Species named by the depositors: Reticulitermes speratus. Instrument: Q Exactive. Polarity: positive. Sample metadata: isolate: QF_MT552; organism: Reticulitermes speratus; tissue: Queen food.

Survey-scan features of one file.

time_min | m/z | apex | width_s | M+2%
34.62 | 422.2386 | 5.3e4 | 183 | -
34.62 | 336.2380 | 4.5e4 | 190 | -
34.62 | 241.2037 | 4.4e4 | 27 | -
34.62 | 366.2123 | 4.2e4 | 77 | -
34.65 | 399.7699 | 1.2e5 | 10 | -
34.65 | 844.5378 | 1.2e5 | 10 | -
34.65 | 779.5578 | 1.2e5 | 8 | -
34.65 | 423.2752 | 1.0e5 | 31 | -
34.65 | 909.5313 | 9.1e4 | 12 | -
34.65 | 862.5122 | 8.6e4 | 12 | -
34.65 | 435.3834 | 6.4e4 | 8 | -
34.65 | 292.1751 | 6.0e4 | 71 | -
34.65 | 255.1591 | 4.8e4 | 120 | -
34.65 | 490.2650 | 4.6e4 | 43 | -
34.65 | 357.2359 | 4.4e4 | 53 | -
34.65 | 430.2434 | 4.4e4 | 24 | -
34.69 | 817.0705 | 1.8e5 | 10 | -
34.69 | 783.0690 | 1.3e5 | 8 | -
34.73 | 828.5597 | 7.6e4 | 12 | -
34.76 | 378.9778 | 1.9e5 | 14 | -
34.76 | 393.0658 | 1.1e5 | 20 | -
34.79 | 632.5464 | 1.2e5 | 12 | -
34.79 | 287.2377 | 7.8e4 | 42 | -
34.79 | 728.6041 | 6.5e4 | 8 | -
34.82 | 550.2180 | 1.0e5 | 11 | -
34.82 | 304.2869 | 5.6e4 | 36 | -
34.82 | 532.4731 | 4.8e4 | 9 | -
34.86 | 768.5540 | 1.2e5 | 9 | -
34.86 | 1073.3094 | 1.1e5 | 7 | -
34.86 | 1072.3092 | 8.8e4 | 7 | -
34.86 | 696.4758 | 7.1e4 | 9 | -
34.86 | 1076.3069 | 4.5e4 | 7 | -
34.86 | 316.1754 | 4.3e4 | 181 | -
34.89 | 740.5204 | 6.4e4 | 7 | -
34.91 | 304.3072 | 1.2e5 | 44 | -
34.91 | 468.3046 | 7.0e4 | 29 | -
34.91 | 447.3481 | 5.1e4 | 13 | -
34.91 | 454.2649 | 4.8e4 | 90 | -
34.94 | 692.5238 | 1.5e5 | 7 | -
34.94 | 412.7773 | 1.5e5 | 13 | -
34.94 | 605.3158 | 1.5e5 | 7 | -
34.94 | 561.4492 | 1.4e5 | 11 | -
34.94 | 304.3031 | 1.2e5 | 41 | -
34.94 | 304.1879 | 1.1e5 | 11 | -
34.94 | 835.2398 | 5.0e4 | 82 | -
34.94 | 285.2426 | 4.7e4 | 40 | -
34.97 | 843.0867 | 2.9e5 | 7 | -
34.97 | 809.0828 | 2.4e5 | 9 | -
34.97 | 805.5760 | 2.2e5 | 9 | -
34.97 | 836.0578 | 2.1e5 | 7 | -
34.97 | 870.5544 | 1.6e5 | 9 | -
34.97 | 854.5780 | 1.5e5 | 7 | -
34.97 | 855.5781 | 1.4e5 | 7 | -
34.97 | 906.5498 | 1.4e5 | 9 | -
34.97 | 304.1776 | 1.3e5 | 46 | -
34.97 | 893.5603 | 1.1e5 | 7 | -
34.97 | 836.5610 | 1.1e5 | 9 | -
34.97 | 577.4230 | 1.0e5 | 11 | -
34.97 | 888.5261 | 9.8e4 | 13 | -
34.97 | 494.2498 | 8.3e4 | 17 | -
34.97 | 816.5689 | 8.1e4 | 9 | -
34.97 | 814.5617 | 7.8e4 | 9 | -
34.97 | 446.2385 | 7.7e4 | 13 | -
34.97 | 521.4562 | 7.4e4 | 11 | -
34.97 | 935.5472 | 7.1e4 | 14 | -
34.97 | 931.5251 | 6.5e4 | 9 | -
34.97 | 886.5326 | 5.5e4 | 9 | -
34.97 | 962.5656 | 5.3e4 | 15 | -
34.97 | 937.5482 | 4.8e4 | 11 | -
34.97 | 227.1642 | 4.8e4 | 11 | -
34.97 | 416.2650 | 4.7e4 | 36 | -
34.97 | 672.5411 | 4.5e4 | 29 | -
34.97 | 446.2911 | 4.4e4 | 27 | -
35.00 | 231.1591 | 5.1e4 | 19 | -
35.00 | 790.5589 | 4.5e4 | 19 | -
35.03 | 746.5676 | 9.4e4 | 10 | -
35.03 | 757.5562 | 6.3e4 | 16 | -
35.03 | 423.7766 | 5.6e4 | 43 | -
35.07 | 544.4939 | 1.7e5 | 16 | -
35.07 | 756.5534 | 6.1e4 | 21 | -
35.07 | 420.2229 | 6.0e4 | 187 | -
35.10 | 726.5439 | 2.4e5 | 10 | -
35.10 | 748.5851 | 2.3e5 | 12 | 20
35.10 | 457.1584 | 2.1e5 | 129 | -
35.10 | 728.6038 | 1.6e5 | 10 | -
35.10 | 436.1798 | 9.9e4 | 92 | -
35.10 | 332.2069 | 7.8e4 | 165 | -
35.10 | 332.1702 | 7.5e4 | 110 | -
35.10 | 456.4409 | 5.1e4 | 38 | -
35.17 | 473.3989 | 1.7e5 | 12 | -
35.17 | 810.6009 | 1.3e5 | 8 | -
35.17 | 732.5538 | 1.1e5 | 12 | -
35.17 | 666.6401 | 5.9e4 | 14 | -
35.20 | 846.6605 | 8.0e4 | 10 | -
35.20 | 762.5021 | 7.5e4 | 10 | -
35.23 | 577.5194 | 2.0e5 | 12 | -
35.23 | 817.4565 | 1.2e5 | 10 | -
35.23 | 618.5661 | 8.6e4 | 12 | -
35.23 | 802.4907 | 5.6e4 | 8 | -
35.23 | 413.2666 | 5.3e4 | 22 | -
